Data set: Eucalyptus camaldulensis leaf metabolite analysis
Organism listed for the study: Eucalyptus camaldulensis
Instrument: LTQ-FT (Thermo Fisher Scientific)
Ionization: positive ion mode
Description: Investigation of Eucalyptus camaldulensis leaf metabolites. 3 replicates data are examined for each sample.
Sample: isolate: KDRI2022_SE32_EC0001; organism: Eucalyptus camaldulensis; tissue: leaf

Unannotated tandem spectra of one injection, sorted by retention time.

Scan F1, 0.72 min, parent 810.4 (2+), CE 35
Mz:666.0; int:16 / Mz:680.0; int:55 / Mz:722.5; int:15 / Mz:736.5; int:100 / Mz:788.1; int:18 / Mz:793.2; int:8 / Mz:994.4; int:5 / Mz:1065.5; int:10 / Mz:1164.5; int:22 / Mz:1165.6; int:8 / Mz:1221.5; int:10 / Mz:1222.6; int:4

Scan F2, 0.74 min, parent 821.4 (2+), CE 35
Mz:478.2; int:15 / Mz:577.4; int:15 / Mz:668.5; int:58 / Mz:677.1; int:23 / Mz:682.5; int:73 / Mz:691.0; int:23 / Mz:702.1; int:19 / Mz:725.1; int:20 / Mz:734.2; int:15 / Mz:739.1; int:49 / Mz:799.2; int:27 / Mz:804.2; int:57 / Mz:805.1; int:17 / Mz:812.8; int:100 / Mz:813.5; int:35 / Mz:1133.5; int:32 / Mz:1134.6; int:18 / Mz:1169.5; int:31 / Mz:1170.5; int:22 / Mz:1226.5; int:47 / Mz:1227.6; int:22 / Mz:1246.7; int:29

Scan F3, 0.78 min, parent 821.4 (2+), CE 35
Mz:396.3; int:22 / Mz:478.3; int:21 / Mz:583.4; int:18 / Mz:668.3; int:36 / Mz:669.0; int:22 / Mz:676.8; int:21 / Mz:682.3; int:69 / Mz:682.9; int:28 / Mz:725.1; int:30 / Mz:733.6; int:25 / Mz:738.8; int:34 / Mz:799.1; int:35 / Mz:803.8; int:30 / Mz:804.6; int:52 / Mz:812.7; int:100 / Mz:962.4; int:19 / Mz:1133.5; int:35 / Mz:1169.6; int:42 / Mz:1226.5; int:51 / Mz:1227.5; int:22 / Mz:1246.6; int:35 / Mz:1247.6; int:22

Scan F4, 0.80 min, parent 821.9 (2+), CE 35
Mz:396.2; int:19 / Mz:478.2; int:24 / Mz:668.5; int:67 / Mz:677.0; int:20 / Mz:682.6; int:72 / Mz:691.0; int:30 / Mz:702.0; int:27 / Mz:725.2; int:23 / Mz:733.5; int:26 / Mz:739.1; int:54 / Mz:799.6; int:19 / Mz:804.2; int:50 / Mz:805.0; int:32 / Mz:812.7; int:100 / Mz:813.6; int:39 / Mz:1133.5; int:25 / Mz:1134.5; int:23 / Mz:1169.5; int:33 / Mz:1170.6; int:24 / Mz:1226.5; int:46 / Mz:1227.6; int:26 / Mz:1246.7; int:35

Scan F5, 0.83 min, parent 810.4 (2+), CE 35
Mz:665.8; int:10 / Mz:666.5; int:6 / Mz:680.0; int:54 / Mz:722.6; int:15 / Mz:728.0; int:5 / Mz:736.5; int:100 / Mz:788.0; int:17 / Mz:793.2; int:11 / Mz:994.5; int:5 / Mz:1065.5; int:9 / Mz:1164.5; int:21 / Mz:1165.6; int:8 / Mz:1221.6; int:9

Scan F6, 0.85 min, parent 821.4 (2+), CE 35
Mz:478.3; int:27 / Mz:648.3; int:18 / Mz:668.6; int:77 / Mz:676.8; int:23 / Mz:682.5; int:100 / Mz:690.8; int:23 / Mz:702.1; int:22 / Mz:725.1; int:22 / Mz:733.5; int:23 / Mz:739.1; int:49 / Mz:748.1; int:23 / Mz:804.1; int:56 / Mz:804.9; int:31 / Mz:812.6; int:97 / Mz:813.5; int:23 / Mz:962.5; int:20 / Mz:1133.5; int:38 / Mz:1169.5; int:43 / Mz:1226.5; int:51 / Mz:1227.5; int:25 / Mz:1246.6; int:44 / Mz:1247.7; int:22

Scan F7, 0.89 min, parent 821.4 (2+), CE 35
Mz:478.4; int:39 / Mz:648.5; int:26 / Mz:668.5; int:81 / Mz:677.1; int:55 / Mz:682.6; int:98 / Mz:691.0; int:35 / Mz:725.2; int:50 / Mz:733.7; int:50 / Mz:739.1; int:82 / Mz:798.9; int:47 / Mz:799.5; int:26 / Mz:803.7; int:36 / Mz:804.5; int:78 / Mz:812.4; int:70 / Mz:813.1; int:100 / Mz:962.5; int:29 / Mz:1133.6; int:47 / Mz:1169.5; int:67 / Mz:1170.6; int:36 / Mz:1226.6; int:74 / Mz:1227.6; int:35 / Mz:1246.7; int:66

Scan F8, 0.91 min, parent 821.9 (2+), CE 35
Mz:396.3; int:15 / Mz:478.2; int:20 / Mz:648.4; int:15 / Mz:668.6; int:39 / Mz:677.0; int:22 / Mz:682.4; int:69 / Mz:693.8; int:15 / Mz:733.7; int:15 / Mz:739.1; int:36 / Mz:799.1; int:22 / Mz:804.3; int:51 / Mz:805.1; int:15 / Mz:812.7; int:100 / Mz:813.5; int:32 / Mz:1133.6; int:24 / Mz:1134.5; int:15 / Mz:1169.5; int:34 / Mz:1170.4; int:14 / Mz:1226.5; int:44 / Mz:1227.5; int:24 / Mz:1246.6; int:29 / Mz:1247.7; int:20

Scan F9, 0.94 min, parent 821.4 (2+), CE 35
Mz:668.6; int:60 / Mz:669.6; int:21 / Mz:677.1; int:21 / Mz:682.6; int:83 / Mz:724.9; int:24 / Mz:733.6; int:26 / Mz:738.8; int:24 / Mz:739.5; int:34 / Mz:799.2; int:31 / Mz:804.2; int:53 / Mz:805.1; int:26 / Mz:812.7; int:100 / Mz:813.7; int:32 / Mz:962.5; int:21 / Mz:1070.4; int:21 / Mz:1133.6; int:36 / Mz:1169.5; int:43 / Mz:1170.6; int:21 / Mz:1226.5; int:47 / Mz:1227.6; int:27 / Mz:1246.6; int:31 / Mz:1247.6; int:21

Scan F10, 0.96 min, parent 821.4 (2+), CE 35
Mz:478.3; int:31 / Mz:648.4; int:33 / Mz:668.4; int:64 / Mz:677.0; int:31 / Mz:682.3; int:95 / Mz:683.0; int:34 / Mz:691.1; int:40 / Mz:702.2; int:25 / Mz:733.6; int:38 / Mz:739.0; int:78 / Mz:798.8; int:26 / Mz:803.8; int:39 / Mz:804.6; int:80 / Mz:812.5; int:60 / Mz:813.1; int:100 / Mz:1133.6; int:56 / Mz:1169.4; int:71 / Mz:1170.6; int:25 / Mz:1226.5; int:54 / Mz:1227.5; int:35 / Mz:1246.6; int:55 / Mz:1247.6; int:37

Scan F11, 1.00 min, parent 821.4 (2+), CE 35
Mz:396.3; int:19 / Mz:478.4; int:22 / Mz:668.5; int:56 / Mz:677.1; int:37 / Mz:682.5; int:100 / Mz:691.0; int:31 / Mz:725.1; int:24 / Mz:733.4; int:31 / Mz:739.0; int:51 / Mz:747.6; int:19 / Mz:799.0; int:30 / Mz:804.4; int:36 / Mz:805.0; int:21 / Mz:812.7; int:92 / Mz:1133.6; int:33 / Mz:1134.5; int:18 / Mz:1169.4; int:40 / Mz:1170.6; int:18 / Mz:1226.5; int:50 / Mz:1227.7; int:25 / Mz:1246.6; int:39 / Mz:1247.7; int:24

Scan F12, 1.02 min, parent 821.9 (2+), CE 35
Mz:396.3; int:16 / Mz:478.3; int:20 / Mz:668.3; int:19 / Mz:668.9; int:24 / Mz:677.1; int:21 / Mz:682.6; int:75 / Mz:691.1; int:24 / Mz:702.1; int:21 / Mz:725.1; int:24 / Mz:739.1; int:47 / Mz:798.9; int:15 / Mz:804.3; int:43 / Mz:805.0; int:35 / Mz:812.7; int:100 / Mz:813.5; int:34 / Mz:1133.5; int:29 / Mz:1169.4; int:30 / Mz:1170.5; int:16 / Mz:1226.4; int:30 / Mz:1227.6; int:29 / Mz:1246.6; int:28 / Mz:1247.6; int:19

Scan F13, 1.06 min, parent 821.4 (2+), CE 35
Mz:396.2; int:24 / Mz:478.3; int:25 / Mz:668.5; int:62 / Mz:677.1; int:26 / Mz:682.6; int:88 / Mz:691.0; int:30 / Mz:702.2; int:30 / Mz:733.4; int:25 / Mz:739.1; int:78 / Mz:799.1; int:35 / Mz:804.5; int:71 / Mz:812.4; int:52 / Mz:813.1; int:100 / Mz:1070.4; int:23 / Mz:1133.6; int:43 / Mz:1134.6; int:23 / Mz:1169.5; int:37 / Mz:1170.5; int:21 / Mz:1226.5; int:45 / Mz:1227.6; int:33 / Mz:1246.6; int:39 / Mz:1247.6; int:23

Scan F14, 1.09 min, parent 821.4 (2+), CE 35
Mz:478.3; int:25 / Mz:648.4; int:21 / Mz:668.6; int:50 / Mz:677.1; int:33 / Mz:682.5; int:100 / Mz:691.0; int:32 / Mz:725.4; int:21 / Mz:733.4; int:22 / Mz:739.0; int:48 / Mz:799.5; int:19 / Mz:803.8; int:20 / Mz:804.6; int:55 / Mz:812.7; int:81 / Mz:813.5; int:18 / Mz:962.4; int:20 / Mz:1133.5; int:44 / Mz:1169.5; int:39 / Mz:1170.6; int:23 / Mz:1226.5; int:47 / Mz:1227.6; int:23 / Mz:1246.6; int:49 / Mz:1247.7; int:21

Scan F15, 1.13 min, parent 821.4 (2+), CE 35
Mz:478.3; int:21 / Mz:660.0; int:17 / Mz:668.5; int:54 / Mz:682.5; int:83 / Mz:691.0; int:22 / Mz:702.1; int:22 / Mz:725.1; int:20 / Mz:733.6; int:38 / Mz:738.9; int:35 / Mz:739.5; int:20 / Mz:799.1; int:34 / Mz:803.8; int:33 / Mz:804.6; int:43 / Mz:812.7; int:100 / Mz:1070.5; int:19 / Mz:1133.5; int:37 / Mz:1169.5; int:38 / Mz:1170.6; int:20 / Mz:1226.5; int:47 / Mz:1227.7; int:27 / Mz:1246.6; int:41 / Mz:1247.5; int:19

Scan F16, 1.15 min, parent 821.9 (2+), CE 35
Mz:478.3; int:22 / Mz:648.4; int:16 / Mz:668.5; int:39 / Mz:677.1; int:23 / Mz:682.5; int:73 / Mz:725.0; int:28 / Mz:733.6; int:30 / Mz:739.0; int:49 / Mz:747.4; int:15 / Mz:799.1; int:24 / Mz:804.2; int:57 / Mz:805.0; int:25 / Mz:812.4; int:37 / Mz:813.1; int:100 / Mz:1133.5; int:34 / Mz:1134.6; int:15 / Mz:1169.5; int:35 / Mz:1170.6; int:22 / Mz:1226.6; int:44 / Mz:1227.5; int:17 / Mz:1246.5; int:30 / Mz:1247.6; int:26

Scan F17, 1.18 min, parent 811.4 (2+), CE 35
Mz:666.2; int:13 / Mz:679.8; int:24 / Mz:680.5; int:41 / Mz:722.7; int:14 / Mz:727.7; int:4 / Mz:736.7; int:100 / Mz:737.5; int:24 / Mz:788.2; int:20 / Mz:789.1; int:5 / Mz:793.2; int:8 / Mz:801.9; int:7 / Mz:1065.5; int:8 / Mz:1066.5; int:6 / Mz:1164.5; int:15 / Mz:1165.5; int:14 / Mz:1166.6; int:5 / Mz:1221.5; int:5 / Mz:1222.6; int:6

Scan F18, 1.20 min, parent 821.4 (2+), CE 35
Mz:478.3; int:17 / Mz:648.3; int:19 / Mz:668.5; int:58 / Mz:677.5; int:14 / Mz:682.2; int:53 / Mz:682.9; int:30 / Mz:702.0; int:21 / Mz:724.9; int:29 / Mz:733.6; int:33 / Mz:739.1; int:44 / Mz:799.2; int:37 / Mz:803.8; int:19 / Mz:804.4; int:30 / Mz:812.7; int:100 / Mz:1133.6; int:33 / Mz:1134.6; int:20 / Mz:1169.5; int:48 / Mz:1170.5; int:16 / Mz:1226.6; int:46 / Mz:1227.5; int:23 / Mz:1246.6; int:37 / Mz:1247.6; int:17

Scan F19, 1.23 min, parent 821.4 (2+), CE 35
Mz:478.2; int:18 / Mz:648.4; int:19 / Mz:668.6; int:46 / Mz:677.1; int:17 / Mz:682.5; int:67 / Mz:691.1; int:19 / Mz:733.7; int:20 / Mz:739.0; int:34 / Mz:799.2; int:27 / Mz:804.2; int:40 / Mz:805.0; int:22 / Mz:812.7; int:100 / Mz:813.6; int:25 / Mz:1059.4; int:15 / Mz:1133.5; int:29 / Mz:1134.5; int:16 / Mz:1169.5; int:33 / Mz:1170.6; int:18 / Mz:1226.5; int:40 / Mz:1227.6; int:20 / Mz:1246.6; int:38 / Mz:1247.6; int:21

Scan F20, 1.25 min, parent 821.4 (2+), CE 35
Mz:478.2; int:29 / Mz:648.4; int:21 / Mz:668.6; int:74 / Mz:677.0; int:40 / Mz:682.5; int:72 / Mz:702.1; int:25 / Mz:725.2; int:41 / Mz:733.4; int:29 / Mz:739.0; int:55 / Mz:799.2; int:29 / Mz:803.9; int:24 / Mz:804.7; int:52 / Mz:812.8; int:100 / Mz:1070.4; int:20 / Mz:1133.5; int:44 / Mz:1134.5; int:23 / Mz:1169.5; int:52 / Mz:1170.7; int:19 / Mz:1226.5; int:54 / Mz:1227.6; int:28 / Mz:1246.6; int:39 / Mz:1247.6; int:31

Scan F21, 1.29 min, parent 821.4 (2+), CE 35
Mz:478.3; int:18 / Mz:577.5; int:21 / Mz:648.3; int:24 / Mz:668.5; int:69 / Mz:676.9; int:25 / Mz:682.3; int:65 / Mz:683.0; int:23 / Mz:690.8; int:21 / Mz:724.8; int:20 / Mz:733.4; int:18 / Mz:739.0; int:49 / Mz:803.9; int:28 / Mz:804.5; int:55 / Mz:812.6; int:100 / Mz:813.4; int:28 / Mz:1133.5; int:31 / Mz:1134.5; int:22 / Mz:1169.5; int:47 / Mz:1226.5; int:53 / Mz:1227.6; int:19 / Mz:1246.6; int:41 / Mz:1247.5; int:22

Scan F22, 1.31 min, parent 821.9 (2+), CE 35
Mz:478.3; int:24 / Mz:668.3; int:44 / Mz:669.0; int:26 / Mz:673.7; int:22 / Mz:677.1; int:25 / Mz:682.3; int:59 / Mz:683.0; int:49 / Mz:725.1; int:34 / Mz:738.8; int:30 / Mz:739.4; int:34 / Mz:799.1; int:34 / Mz:804.2; int:48 / Mz:805.0; int:28 / Mz:812.7; int:100 / Mz:813.5; int:42 / Mz:1133.6; int:26 / Mz:1134.5; int:23 / Mz:1169.6; int:42 / Mz:1226.5; int:52 / Mz:1227.6; int:34 / Mz:1246.5; int:35 / Mz:1247.6; int:23

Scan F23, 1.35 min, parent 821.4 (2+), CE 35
Mz:478.3; int:24 / Mz:648.5; int:17 / Mz:668.5; int:61 / Mz:677.1; int:41 / Mz:682.5; int:73 / Mz:690.8; int:19 / Mz:701.9; int:17 / Mz:725.0; int:26 / Mz:733.6; int:27 / Mz:739.0; int:40 / Mz:747.6; int:19 / Mz:799.1; int:26 / Mz:803.8; int:33 / Mz:804.5; int:63 / Mz:812.7; int:100 / Mz:813.5; int:20 / Mz:1133.6; int:35 / Mz:1169.4; int:39 / Mz:1226.6; int:51 / Mz:1227.6; int:20 / Mz:1246.6; int:43 / Mz:1247.7; int:24

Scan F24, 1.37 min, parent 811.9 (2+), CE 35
Mz:666.6; int:18 / Mz:680.5; int:91 / Mz:681.4; int:14 / Mz:723.1; int:28 / Mz:728.6; int:8 / Mz:736.8; int:100 / Mz:737.5; int:99 / Mz:788.6; int:34 / Mz:789.4; int:8 / Mz:793.7; int:9 / Mz:794.5; int:9 / Mz:802.5; int:11 / Mz:995.5; int:5 / Mz:1065.4; int:7 / Mz:1066.5; int:9 / Mz:1067.5; int:5 / Mz:1164.7; int:14 / Mz:1165.6; int:23 / Mz:1166.6; int:13 / Mz:1221.7; int:5 / Mz:1222.6; int:8 / Mz:1223.6; int:7

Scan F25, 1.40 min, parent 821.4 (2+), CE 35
Mz:396.3; int:24 / Mz:478.3; int:26 / Mz:668.5; int:60 / Mz:677.1; int:35 / Mz:682.5; int:100 / Mz:702.0; int:28 / Mz:725.0; int:42 / Mz:733.6; int:32 / Mz:739.0; int:56 / Mz:799.2; int:29 / Mz:804.3; int:64 / Mz:812.4; int:46 / Mz:813.1; int:84 / Mz:962.4; int:28 / Mz:1070.5; int:23 / Mz:1133.6; int:47 / Mz:1134.6; int:28 / Mz:1169.5; int:47 / Mz:1226.5; int:61 / Mz:1227.5; int:34 / Mz:1246.6; int:59 / Mz:1247.6; int:24

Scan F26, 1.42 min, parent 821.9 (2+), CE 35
Mz:648.3; int:19 / Mz:668.5; int:60 / Mz:673.8; int:20 / Mz:682.3; int:45 / Mz:682.9; int:50 / Mz:701.8; int:21 / Mz:702.7; int:23 / Mz:724.9; int:19 / Mz:733.6; int:21 / Mz:739.0; int:41 / Mz:799.2; int:21 / Mz:804.3; int:39 / Mz:805.1; int:31 / Mz:812.7; int:100 / Mz:813.6; int:35 / Mz:962.5; int:19 / Mz:1133.6; int:31 / Mz:1169.5; int:28 / Mz:1226.6; int:39 / Mz:1227.5; int:20 / Mz:1246.6; int:43 / Mz:1247.6; int:26

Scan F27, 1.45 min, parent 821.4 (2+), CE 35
Mz:478.3; int:21 / Mz:648.4; int:20 / Mz:660.1; int:19 / Mz:668.5; int:56 / Mz:682.5; int:90 / Mz:733.4; int:18 / Mz:738.9; int:49 / Mz:747.6; int:25 / Mz:798.8; int:27 / Mz:799.5; int:18 / Mz:804.2; int:54 / Mz:805.0; int:19 / Mz:812.7; int:100 / Mz:962.5; int:18 / Mz:1070.4; int:18 / Mz:1133.5; int:38 / Mz:1169.4; int:43 / Mz:1170.6; int:19 / Mz:1226.5; int:57 / Mz:1227.6; int:24 / Mz:1246.6; int:40 / Mz:1247.6; int:20

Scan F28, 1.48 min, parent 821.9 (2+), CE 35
Mz:478.3; int:18 / Mz:668.6; int:53 / Mz:677.2; int:22 / Mz:682.5; int:63 / Mz:691.1; int:33 / Mz:725.1; int:27 / Mz:733.6; int:32 / Mz:738.9; int:29 / Mz:747.6; int:24 / Mz:804.2; int:50 / Mz:804.9; int:26 / Mz:812.7; int:100 / Mz:813.5; int:45 / Mz:962.5; int:19 / Mz:1133.6; int:37 / Mz:1134.5; int:18 / Mz:1169.5; int:37 / Mz:1170.5; int:20 / Mz:1226.5; int:35 / Mz:1227.6; int:27 / Mz:1246.7; int:24 / Mz:1247.7; int:21

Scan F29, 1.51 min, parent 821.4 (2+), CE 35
Mz:396.3; int:23 / Mz:478.3; int:27 / Mz:668.5; int:57 / Mz:677.2; int:38 / Mz:682.2; int:78 / Mz:682.9; int:49 / Mz:690.8; int:29 / Mz:702.2; int:22 / Mz:724.9; int:21 / Mz:733.6; int:29 / Mz:739.0; int:51 / Mz:799.2; int:45 / Mz:804.3; int:63 / Mz:812.7; int:100 / Mz:962.5; int:21 / Mz:1070.4; int:27 / Mz:1133.5; int:50 / Mz:1169.5; int:51 / Mz:1170.6; int:21 / Mz:1226.5; int:54 / Mz:1227.5; int:31 / Mz:1246.5; int:54

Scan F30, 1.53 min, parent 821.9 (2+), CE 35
Mz:478.3; int:20 / Mz:648.3; int:20 / Mz:668.5; int:54 / Mz:677.1; int:21 / Mz:682.6; int:84 / Mz:691.5; int:15 / Mz:725.1; int:23 / Mz:734.2; int:20 / Mz:739.1; int:45 / Mz:799.2; int:19 / Mz:804.2; int:41 / Mz:805.1; int:29 / Mz:812.7; int:100 / Mz:813.6; int:40 / Mz:1133.6; int:30 / Mz:1134.6; int:21 / Mz:1169.5; int:26 / Mz:1170.6; int:18 / Mz:1226.6; int:40 / Mz:1227.6; int:22 / Mz:1246.6; int:32 / Mz:1247.6; int:18

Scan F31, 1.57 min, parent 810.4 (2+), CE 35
Mz:666.1; int:15 / Mz:680.0; int:57 / Mz:722.6; int:13 / Mz:727.8; int:7 / Mz:736.5; int:100 / Mz:787.9; int:12 / Mz:788.5; int:5 / Mz:792.9; int:5 / Mz:793.6; int:8 / Mz:994.5; int:5 / Mz:1065.5; int:10 / Mz:1164.5; int:20 / Mz:1165.6; int:8 / Mz:1221.6; int:10

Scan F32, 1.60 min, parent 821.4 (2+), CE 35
Mz:478.3; int:24 / Mz:648.3; int:20 / Mz:668.5; int:63 / Mz:676.8; int:16 / Mz:682.5; int:100 / Mz:691.1; int:21 / Mz:702.0; int:22 / Mz:724.8; int:17 / Mz:733.6; int:23 / Mz:739.0; int:49 / Mz:798.9; int:18 / Mz:803.8; int:28 / Mz:804.5; int:61 / Mz:812.9; int:100 / Mz:962.5; int:16 / Mz:1133.5; int:37 / Mz:1169.5; int:44 / Mz:1170.6; int:21 / Mz:1226.5; int:45 / Mz:1227.6; int:24 / Mz:1246.6; int:40 / Mz:1247.6; int:17

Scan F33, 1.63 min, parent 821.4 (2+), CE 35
Mz:478.2; int:25 / Mz:668.5; int:58 / Mz:673.4; int:15 / Mz:676.9; int:18 / Mz:682.5; int:100 / Mz:702.1; int:21 / Mz:725.1; int:18 / Mz:733.6; int:37 / Mz:738.9; int:31 / Mz:739.5; int:17 / Mz:798.9; int:20 / Mz:799.5; int:22 / Mz:804.2; int:74 / Mz:812.7; int:85 / Mz:813.5; int:17 / Mz:1133.6; int:38 / Mz:1169.6; int:38 / Mz:1170.5; int:25 / Mz:1226.5; int:45 / Mz:1227.6; int:31 / Mz:1246.5; int:53 / Mz:1247.6; int:18

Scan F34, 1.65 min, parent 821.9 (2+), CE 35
Mz:396.2; int:27 / Mz:478.3; int:35 / Mz:668.5; int:75 / Mz:673.6; int:29 / Mz:682.5; int:99 / Mz:690.9; int:33 / Mz:725.0; int:35 / Mz:733.7; int:42 / Mz:739.0; int:66 / Mz:799.1; int:31 / Mz:804.3; int:75 / Mz:805.0; int:40 / Mz:812.5; int:82 / Mz:813.1; int:100 / Mz:1133.5; int:50 / Mz:1134.6; int:28 / Mz:1169.5; int:54 / Mz:1170.5; int:31 / Mz:1226.6; int:56 / Mz:1227.6; int:32 / Mz:1246.6; int:45 / Mz:1247.7; int:28

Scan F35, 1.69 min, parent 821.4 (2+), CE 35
Mz:478.3; int:19 / Mz:659.8; int:19 / Mz:668.5; int:63 / Mz:676.8; int:22 / Mz:682.6; int:100 / Mz:702.1; int:26 / Mz:724.7; int:18 / Mz:733.6; int:20 / Mz:739.0; int:51 / Mz:747.7; int:24 / Mz:798.9; int:21 / Mz:804.4; int:47 / Mz:812.7; int:86 / Mz:1070.5; int:19 / Mz:1133.5; int:41 / Mz:1134.6; int:19 / Mz:1169.5; int:40 / Mz:1170.5; int:18 / Mz:1226.5; int:47 / Mz:1227.6; int:22 / Mz:1246.6; int:49 / Mz:1247.6; int:23

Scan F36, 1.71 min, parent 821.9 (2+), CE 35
Mz:396.3; int:18 / Mz:478.3; int:21 / Mz:648.3; int:18 / Mz:668.6; int:61 / Mz:677.6; int:19 / Mz:682.6; int:67 / Mz:691.0; int:33 / Mz:733.6; int:24 / Mz:739.0; int:36 / Mz:799.2; int:29 / Mz:804.2; int:45 / Mz:804.8; int:24 / Mz:812.7; int:100 / Mz:813.6; int:37 / Mz:1133.5; int:34 / Mz:1134.5; int:17 / Mz:1169.4; int:32 / Mz:1170.5; int:24 / Mz:1226.5; int:47 / Mz:1227.5; int:32 / Mz:1246.6; int:38 / Mz:1247.6; int:26

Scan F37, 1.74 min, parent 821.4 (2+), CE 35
Mz:478.2; int:29 / Mz:668.5; int:63 / Mz:676.9; int:26 / Mz:682.3; int:59 / Mz:682.9; int:30 / Mz:702.1; int:31 / Mz:724.9; int:17 / Mz:725.5; int:17 / Mz:738.8; int:33 / Mz:739.5; int:24 / Mz:799.6; int:15 / Mz:803.8; int:24 / Mz:804.6; int:45 / Mz:812.7; int:100 / Mz:1133.6; int:29 / Mz:1141.5; int:16 / Mz:1169.5; int:39 / Mz:1170.6; int:26 / Mz:1226.5; int:43 / Mz:1227.6; int:26 / Mz:1246.6; int:33 / Mz:1247.7; int:25

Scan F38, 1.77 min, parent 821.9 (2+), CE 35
Mz:478.3; int:22 / Mz:660.0; int:21 / Mz:668.6; int:61 / Mz:677.1; int:32 / Mz:682.5; int:88 / Mz:691.0; int:27 / Mz:702.0; int:25 / Mz:725.1; int:38 / Mz:733.6; int:31 / Mz:739.1; int:59 / Mz:798.9; int:21 / Mz:804.2; int:72 / Mz:805.1; int:38 / Mz:812.5; int:52 / Mz:813.2; int:100 / Mz:1133.5; int:37 / Mz:1169.5; int:43 / Mz:1170.5; int:23 / Mz:1226.4; int:48 / Mz:1227.5; int:34 / Mz:1246.6; int:35 / Mz:1247.7; int:22

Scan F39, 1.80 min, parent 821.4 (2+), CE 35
Mz:478.2; int:29 / Mz:648.4; int:21 / Mz:668.6; int:56 / Mz:676.9; int:32 / Mz:682.5; int:100 / Mz:691.0; int:30 / Mz:725.0; int:30 / Mz:733.5; int:29 / Mz:739.0; int:48 / Mz:798.9; int:21 / Mz:804.2; int:53 / Mz:804.9; int:27 / Mz:812.7; int:98 / Mz:813.5; int:22 / Mz:962.5; int:21 / Mz:1133.5; int:31 / Mz:1169.5; int:41 / Mz:1170.4; int:21 / Mz:1226.5; int:62 / Mz:1227.6; int:31 / Mz:1246.6; int:41 / Mz:1247.7; int:24

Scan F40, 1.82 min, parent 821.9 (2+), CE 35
Mz:478.3; int:16 / Mz:648.4; int:13 / Mz:668.5; int:49 / Mz:682.6; int:64 / Mz:691.1; int:16 / Mz:725.1; int:19 / Mz:733.5; int:13 / Mz:739.3; int:31 / Mz:799.1; int:25 / Mz:803.7; int:13 / Mz:804.4; int:34 / Mz:805.1; int:25 / Mz:812.7; int:100 / Mz:813.6; int:21 / Mz:962.4; int:14 / Mz:1133.5; int:18 / Mz:1169.5; int:25 / Mz:1170.6; int:15 / Mz:1226.5; int:33 / Mz:1227.5; int:15 / Mz:1246.6; int:27 / Mz:1247.6; int:14

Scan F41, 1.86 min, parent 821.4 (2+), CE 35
Mz:396.2; int:15 / Mz:478.3; int:20 / Mz:648.3; int:15 / Mz:668.5; int:34 / Mz:677.1; int:31 / Mz:682.6; int:67 / Mz:690.9; int:15 / Mz:724.8; int:20 / Mz:733.6; int:23 / Mz:739.1; int:37 / Mz:799.2; int:25 / Mz:804.3; int:43 / Mz:805.1; int:30 / Mz:812.7; int:100 / Mz:813.7; int:36 / Mz:1133.5; int:29 / Mz:1169.5; int:29 / Mz:1170.6; int:18 / Mz:1226.5; int:40 / Mz:1227.5; int:23 / Mz:1246.5; int:33 / Mz:1247.6; int:20

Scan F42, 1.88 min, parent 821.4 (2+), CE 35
Mz:478.3; int:22 / Mz:648.4; int:17 / Mz:668.5; int:51 / Mz:677.0; int:31 / Mz:682.6; int:87 / Mz:691.0; int:21 / Mz:702.1; int:19 / Mz:724.9; int:16 / Mz:733.6; int:28 / Mz:739.0; int:42 / Mz:799.2; int:27 / Mz:804.2; int:54 / Mz:804.9; int:14 / Mz:812.7; int:100 / Mz:962.5; int:14 / Mz:1133.5; int:28 / Mz:1169.5; int:46 / Mz:1170.5; int:22 / Mz:1226.6; int:42 / Mz:1227.6; int:23 / Mz:1246.6; int:32 / Mz:1247.6; int:25

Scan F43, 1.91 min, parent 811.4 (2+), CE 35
Mz:666.2; int:13 / Mz:680.2; int:49 / Mz:681.0; int:12 / Mz:723.0; int:12 / Mz:736.7; int:100 / Mz:737.5; int:18 / Mz:788.3; int:17 / Mz:793.3; int:5 / Mz:794.1; int:5 / Mz:801.7; int:6 / Mz:1065.5; int:6 / Mz:1066.5; int:6 / Mz:1164.5; int:12 / Mz:1165.5; int:13 / Mz:1166.6; int:4 / Mz:1221.5; int:5 / Mz:1222.6; int:6

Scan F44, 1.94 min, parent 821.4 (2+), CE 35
Mz:478.2; int:26 / Mz:577.4; int:19 / Mz:648.3; int:21 / Mz:668.5; int:48 / Mz:676.8; int:19 / Mz:682.5; int:88 / Mz:690.8; int:23 / Mz:693.6; int:20 / Mz:725.0; int:35 / Mz:733.4; int:21 / Mz:739.1; int:56 / Mz:804.2; int:67 / Mz:812.7; int:100 / Mz:962.5; int:20 / Mz:1133.5; int:33 / Mz:1134.6; int:24 / Mz:1169.5; int:48 / Mz:1170.5; int:25 / Mz:1226.6; int:53 / Mz:1227.6; int:24 / Mz:1246.7; int:50 / Mz:1247.7; int:25

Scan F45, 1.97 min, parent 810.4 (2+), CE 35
Mz:666.0; int:10 / Mz:680.0; int:50 / Mz:722.6; int:15 / Mz:727.6; int:5 / Mz:736.5; int:100 / Mz:788.0; int:13 / Mz:793.3; int:7 / Mz:1065.5; int:9 / Mz:1164.5; int:20 / Mz:1165.7; int:9 / Mz:1221.5; int:11 / Mz:1222.6; int:5

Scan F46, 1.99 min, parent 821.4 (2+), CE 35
Mz:478.2; int:20 / Mz:668.7; int:56 / Mz:677.0; int:22 / Mz:682.5; int:94 / Mz:691.0; int:27 / Mz:701.8; int:18 / Mz:725.2; int:18 / Mz:733.7; int:33 / Mz:738.8; int:30 / Mz:739.7; int:29 / Mz:798.9; int:25 / Mz:804.1; int:49 / Mz:805.0; int:36 / Mz:812.7; int:100 / Mz:813.6; int:45 / Mz:1133.5; int:32 / Mz:1169.6; int:43 / Mz:1170.6; int:25 / Mz:1226.5; int:41 / Mz:1227.6; int:25 / Mz:1246.6; int:33 / Mz:1247.7; int:19

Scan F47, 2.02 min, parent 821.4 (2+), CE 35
Mz:478.3; int:28 / Mz:668.6; int:49 / Mz:677.0; int:22 / Mz:682.5; int:84 / Mz:690.8; int:27 / Mz:693.7; int:16 / Mz:725.7; int:20 / Mz:733.6; int:24 / Mz:739.2; int:48 / Mz:799.2; int:27 / Mz:804.2; int:61 / Mz:805.1; int:25 / Mz:812.4; int:43 / Mz:813.1; int:100 / Mz:1133.5; int:35 / Mz:1134.5; int:20 / Mz:1169.5; int:37 / Mz:1170.6; int:19 / Mz:1226.5; int:41 / Mz:1227.6; int:30 / Mz:1246.5; int:35 / Mz:1247.7; int:26

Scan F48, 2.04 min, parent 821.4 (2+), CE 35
Mz:396.2; int:15 / Mz:478.3; int:19 / Mz:648.3; int:15 / Mz:668.5; int:47 / Mz:676.9; int:21 / Mz:682.6; int:84 / Mz:690.8; int:26 / Mz:724.8; int:20 / Mz:733.5; int:21 / Mz:739.0; int:40 / Mz:791.4; int:16 / Mz:799.2; int:23 / Mz:804.2; int:76 / Mz:812.7; int:100 / Mz:962.5; int:16 / Mz:1133.6; int:36 / Mz:1134.6; int:21 / Mz:1169.5; int:36 / Mz:1226.5; int:45 / Mz:1227.5; int:29 / Mz:1246.6; int:44 / Mz:1247.5; int:20

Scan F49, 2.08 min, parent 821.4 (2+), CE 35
Mz:396.2; int:28 / Mz:478.3; int:38 / Mz:648.3; int:29 / Mz:668.6; int:77 / Mz:673.8; int:28 / Mz:676.8; int:35 / Mz:682.6; int:96 / Mz:690.8; int:27 / Mz:693.5; int:32 / Mz:738.8; int:51 / Mz:739.5; int:24 / Mz:799.0; int:50 / Mz:804.2; int:77 / Mz:812.4; int:61 / Mz:813.1; int:100 / Mz:1133.5; int:42 / Mz:1169.5; int:57 / Mz:1170.4; int:26 / Mz:1226.5; int:66 / Mz:1227.5; int:36 / Mz:1246.6; int:48 / Mz:1247.6; int:32

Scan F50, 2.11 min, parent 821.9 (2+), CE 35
Mz:478.3; int:27 / Mz:668.5; int:81 / Mz:677.0; int:37 / Mz:682.3; int:60 / Mz:682.9; int:50 / Mz:691.0; int:28 / Mz:702.2; int:26 / Mz:725.1; int:33 / Mz:733.7; int:45 / Mz:738.8; int:32 / Mz:799.2; int:33 / Mz:804.7; int:55 / Mz:812.8; int:100 / Mz:813.6; int:64 / Mz:1133.4; int:34 / Mz:1134.5; int:22 / Mz:1169.5; int:36 / Mz:1170.6; int:30 / Mz:1226.5; int:44 / Mz:1227.6; int:33 / Mz:1246.7; int:41 / Mz:1247.6; int:25

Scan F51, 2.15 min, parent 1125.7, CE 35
Mz:995.6; int:4 / Mz:996.7; int:6 / Mz:1066.5; int:57 / Mz:1067.6; int:100 / Mz:1097.7; int:4 / Mz:1106.7; int:11 / Mz:1107.7; int:26

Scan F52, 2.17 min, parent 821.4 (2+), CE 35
Mz:478.3; int:22 / Mz:648.3; int:17 / Mz:668.5; int:66 / Mz:677.2; int:19 / Mz:682.5; int:75 / Mz:690.9; int:25 / Mz:724.9; int:17 / Mz:733.4; int:25 / Mz:739.1; int:52 / Mz:798.9; int:20 / Mz:804.3; int:68 / Mz:805.2; int:16 / Mz:812.7; int:100 / Mz:813.4; int:29 / Mz:962.5; int:15 / Mz:1133.5; int:38 / Mz:1169.4; int:35 / Mz:1170.6; int:16 / Mz:1226.5; int:46 / Mz:1227.5; int:25 / Mz:1246.6; int:39 / Mz:1247.6; int:19

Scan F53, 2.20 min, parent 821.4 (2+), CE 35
Mz:396.3; int:15 / Mz:478.2; int:21 / Mz:668.5; int:42 / Mz:677.1; int:25 / Mz:682.4; int:51 / Mz:683.0; int:22 / Mz:691.1; int:19 / Mz:725.1; int:19 / Mz:733.4; int:17 / Mz:739.1; int:36 / Mz:799.2; int:20 / Mz:803.8; int:19 / Mz:804.6; int:53 / Mz:812.7; int:100 / Mz:813.5; int:18 / Mz:1133.5; int:35 / Mz:1169.5; int:41 / Mz:1170.5; int:16 / Mz:1226.5; int:38 / Mz:1227.5; int:25 / Mz:1246.6; int:37 / Mz:1247.7; int:19

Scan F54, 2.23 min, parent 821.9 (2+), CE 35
Mz:478.3; int:27 / Mz:668.6; int:59 / Mz:669.6; int:19 / Mz:677.0; int:25 / Mz:682.5; int:100 / Mz:690.8; int:18 / Mz:725.5; int:18 / Mz:733.4; int:18 / Mz:739.0; int:52 / Mz:799.2; int:33 / Mz:804.2; int:40 / Mz:804.9; int:25 / Mz:812.8; int:100 / Mz:813.5; int:54 / Mz:1133.5; int:33 / Mz:1134.6; int:24 / Mz:1169.4; int:32 / Mz:1170.5; int:22 / Mz:1226.5; int:54 / Mz:1227.6; int:33 / Mz:1246.6; int:45 / Mz:1247.6; int:25

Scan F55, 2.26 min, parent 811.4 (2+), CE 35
Mz:666.2; int:14 / Mz:667.0; int:5 / Mz:680.2; int:53 / Mz:681.0; int:15 / Mz:722.8; int:14 / Mz:728.6; int:4 / Mz:736.7; int:100 / Mz:737.5; int:33 / Mz:788.4; int:17 / Mz:789.1; int:5 / Mz:794.0; int:10 / Mz:801.8; int:6 / Mz:995.5; int:4 / Mz:1065.5; int:7 / Mz:1066.5; int:7 / Mz:1164.5; int:11 / Mz:1165.6; int:19 / Mz:1166.5; int:5 / Mz:1221.6; int:5 / Mz:1222.6; int:7

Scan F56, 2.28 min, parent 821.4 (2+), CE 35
Mz:478.2; int:23 / Mz:668.6; int:49 / Mz:673.7; int:19 / Mz:682.5; int:71 / Mz:691.1; int:26 / Mz:701.9; int:20 / Mz:725.1; int:31 / Mz:733.6; int:37 / Mz:739.1; int:41 / Mz:747.4; int:22 / Mz:799.2; int:29 / Mz:804.2; int:51 / Mz:805.0; int:39 / Mz:812.4; int:66 / Mz:813.1; int:100 / Mz:1133.6; int:22 / Mz:1134.7; int:24 / Mz:1169.6; int:34 / Mz:1226.5; int:44 / Mz:1227.4; int:23 / Mz:1246.7; int:28 / Mz:1247.6; int:25

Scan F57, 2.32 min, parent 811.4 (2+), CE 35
Mz:666.2; int:14 / Mz:680.2; int:49 / Mz:681.0; int:15 / Mz:722.8; int:15 / Mz:723.6; int:4 / Mz:727.8; int:5 / Mz:736.8; int:100 / Mz:737.5; int:25 / Mz:788.2; int:20 / Mz:789.1; int:6 / Mz:793.3; int:7 / Mz:794.0; int:8 / Mz:801.8; int:4 / Mz:1065.5; int:6 / Mz:1066.6; int:6 / Mz:1164.5; int:11 / Mz:1165.6; int:17 / Mz:1222.6; int:8

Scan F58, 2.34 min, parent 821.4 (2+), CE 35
Mz:421.3; int:16 / Mz:478.3; int:17 / Mz:668.3; int:27 / Mz:669.0; int:26 / Mz:676.9; int:21 / Mz:682.3; int:62 / Mz:683.0; int:18 / Mz:702.3; int:21 / Mz:724.8; int:19 / Mz:733.6; int:31 / Mz:739.0; int:41 / Mz:798.9; int:18 / Mz:799.6; int:17 / Mz:804.2; int:70 / Mz:812.7; int:100 / Mz:1059.5; int:21 / Mz:1133.6; int:35 / Mz:1169.5; int:36 / Mz:1170.6; int:18 / Mz:1226.5; int:46 / Mz:1246.7; int:33 / Mz:1247.8; int:17

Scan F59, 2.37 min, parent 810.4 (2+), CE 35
Mz:666.1; int:15 / Mz:680.0; int:58 / Mz:722.5; int:15 / Mz:727.8; int:6 / Mz:736.5; int:100 / Mz:788.1; int:18 / Mz:793.4; int:5 / Mz:1065.5; int:8 / Mz:1066.5; int:4 / Mz:1164.5; int:17 / Mz:1165.6; int:9 / Mz:1221.6; int:10

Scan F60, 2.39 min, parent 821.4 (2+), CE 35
Mz:478.2; int:20 / Mz:668.6; int:41 / Mz:677.2; int:20 / Mz:682.5; int:62 / Mz:690.8; int:21 / Mz:693.3; int:14 / Mz:725.1; int:32 / Mz:733.7; int:27 / Mz:739.0; int:40 / Mz:792.2; int:15 / Mz:799.2; int:22 / Mz:804.2; int:29 / Mz:805.1; int:24 / Mz:812.7; int:100 / Mz:813.5; int:30 / Mz:1133.5; int:26 / Mz:1169.5; int:30 / Mz:1170.5; int:16 / Mz:1226.6; int:27 / Mz:1227.7; int:15 / Mz:1246.6; int:33 / Mz:1247.7; int:19
